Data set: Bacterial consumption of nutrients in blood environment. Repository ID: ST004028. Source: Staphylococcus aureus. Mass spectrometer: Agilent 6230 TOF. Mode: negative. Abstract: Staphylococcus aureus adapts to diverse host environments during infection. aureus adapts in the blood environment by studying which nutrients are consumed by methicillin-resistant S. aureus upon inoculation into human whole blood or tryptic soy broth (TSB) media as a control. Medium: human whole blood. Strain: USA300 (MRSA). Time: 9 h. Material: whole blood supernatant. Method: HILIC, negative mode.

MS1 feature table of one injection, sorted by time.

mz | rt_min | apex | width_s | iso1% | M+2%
1038.016 | 22.16 | 8.2e3 | 21 | - | -
283.005 | 22.16 | 7.7e3 | 7 | - | -
111.858 | 22.17 | 1.3e4 | 8 | - | -
582.846 | 22.17 | 7.0e3 | 8 | - | -
290.937 | 22.19 | 1.2e4 | 6 | - | -
354.925 | 22.19 | 1.0e4 | 23 | - | -
116.952 | 22.19 | 7.1e3 | 21 | - | -
258.922 | 22.19 | 6.3e3 | 5 | - | -
276.926 | 22.21 | 9.3e3 | 22 | - | -
335.928 | 22.21 | 7.2e3 | 35 | - | -
338.898 | 22.21 | 6.0e3 | 7 | - | -
486.868 | 22.22 | 8.2e3 | 20 | - | -
446.874 | 22.24 | 6.5e3 | 6 | - | -
452.862 | 22.24 | 6.0e3 | 7 | - | -
352.915 | 22.26 | 9.0e3 | 41 | - | -
528.844 | 22.26 | 7.2e3 | 34 | - | -
212.957 | 22.27 | 1.4e4 | 39 | - | -
196.946 | 22.27 | 1.1e4 | 14 | - | -
490.873 | 22.27 | 9.5e3 | 43 | - | -
460.867 | 22.29 | 7.6e3 | 71 | - | -
466.872 | 22.29 | 7.5e3 | 56 | - | -
474.880 | 22.31 | 7.6e3 | 11 | - | -
422.856 | 22.31 | 6.2e3 | 19 | - | -
276.922 | 22.32 | 8.1e3 | 20 | - | -
289.938 | 22.32 | 7.4e3 | 6 | - | -
498.840 | 22.32 | 7.0e3 | 27 | - | -
128.977 | 22.34 | 1.4e4 | 43 | - | -
528.835 | 22.34 | 6.0e3 | 12 | - | -
362.887 | 22.36 | 1.6e4 | 22 | - | -
281.005 | 22.36 | 1.1e4 | 74 | - | -
424.892 | 22.36 | 7.2e3 | 25 | - | -
446.878 | 22.37 | 7.4e3 | 11 | - | -
209.952 | 22.39 | 1.8e4 | 11 | - | -
534.861 | 22.39 | 6.8e3 | 6 | - | -
444.890 | 22.41 | 8.2e3 | 63 | - | -
544.833 | 22.41 | 6.3e3 | 37 | - | -
338.899 | 22.41 | 6.2e3 | 28 | - | -
276.927 | 22.42 | 7.7e3 | 9 | - | -
530.828 | 22.42 | 6.7e3 | 24 | - | -
508.855 | 22.42 | 6.1e3 | 31 | - | -
582.840 | 22.44 | 6.6e3 | 14 | - | -
217.018 | 22.44 | 6.0e3 | 40 | - | -
262.930 | 22.46 | 1.1e4 | 91 | - | -
486.873 | 22.46 | 8.5e3 | 5 | - | -
137.005 | 22.46 | 6.5e3 | 18 | - | -
196.948 | 22.47 | 1.1e4 | 17 | - | -
294.898 | 22.47 | 9.1e3 | 13 | - | -
474.883 | 22.49 | 8.0e3 | 7 | - | -
534.851 | 22.49 | 6.3e3 | 10 | - | -
452.862 | 22.49 | 6.3e3 | 13 | - | -
490.879 | 22.51 | 8.3e3 | 16 | - | -
206.959 | 22.51 | 7.9e3 | 50 | - | -
190.933 | 22.51 | 6.0e3 | 9 | - | -
294.946 | 22.52 | 7.3e3 | 23 | - | -
196.944 | 22.54 | 1.2e4 | 50 | - | -
211.957 | 22.54 | 9.7e3 | 7 | - | -
318.930 | 22.56 | 7.5e3 | 24 | - | -
212.958 | 22.57 | 1.5e4 | 36 | - | -
1021.620 | 22.57 | 1.3e4 | 11 | - | -
1038.002 | 22.57 | 1.1e4 | 32 | - | -
362.933 | 22.57 | 9.4e3 | 10 | - | -
454.854 | 22.57 | 6.7e3 | 4 | - | -
90.136 | 22.59 | 1.5e4 | 22 | - | -
294.900 | 22.59 | 7.8e3 | 7 | - | -
456.876 | 22.61 | 6.6e3 | 32 | - | -
252.936 | 22.64 | 7.3e3 | 7 | - | -
362.886 | 22.66 | 1.7e4 | 21 | - | -
524.827 | 22.69 | 6.9e3 | 36 | - | -
211.960 | 22.71 | 1.1e4 | 13 | - | -
308.924 | 22.71 | 8.7e3 | 42 | - | -
474.881 | 22.71 | 7.6e3 | 18 | - | -
582.846 | 22.71 | 7.5e3 | 10 | - | -
318.936 | 22.74 | 8.2e3 | 32 | - | -
209.968 | 22.76 | 1.7e4 | 12 | - | -
360.884 | 22.76 | 8.3e3 | 21 | - | -
258.924 | 22.76 | 7.8e3 | 8 | - | -
422.857 | 22.76 | 6.9e3 | 19 | - | -
336.926 | 22.77 | 6.0e3 | 8 | - | -
111.862 | 22.79 | 1.3e4 | 16 | - | -
396.908 | 22.79 | 8.7e3 | 7 | - | -
128.976 | 22.81 | 1.4e4 | 84 | - | -
354.921 | 22.81 | 9.5e3 | 12 | - | -
116.953 | 22.82 | 6.4e3 | 9 | - | -
352.920 | 22.86 | 9.2e3 | 11 | - | -
216.023 | 22.86 | 6.0e3 | 9 | - | -
155.005 | 22.87 | 2.9e4 | 80 | - | -
444.885 | 22.87 | 8.4e3 | 14 | - | -
490.873 | 22.87 | 8.1e3 | 9 | - | -
284.948 | 22.87 | 7.8e3 | 11 | - | -
422.854 | 22.87 | 7.4e3 | 27 | - | -
90.132 | 22.91 | 1.4e4 | 12 | - | -
290.935 | 22.91 | 1.1e4 | 33 | - | -
490.879 | 22.91 | 8.8e3 | 19 | - | -
315.926 | 22.91 | 6.6e3 | 38 | - | -
446.874 | 22.91 | 6.3e3 | 10 | - | -
354.926 | 22.92 | 1.0e4 | 52 | - | -
211.951 | 22.92 | 9.9e3 | 7 | - | -
312.907 | 22.92 | 8.5e3 | 91 | - | -
195.937 | 22.92 | 7.1e3 | 6 | - | -
482.853 | 22.92 | 6.0e3 | 14 | - | -
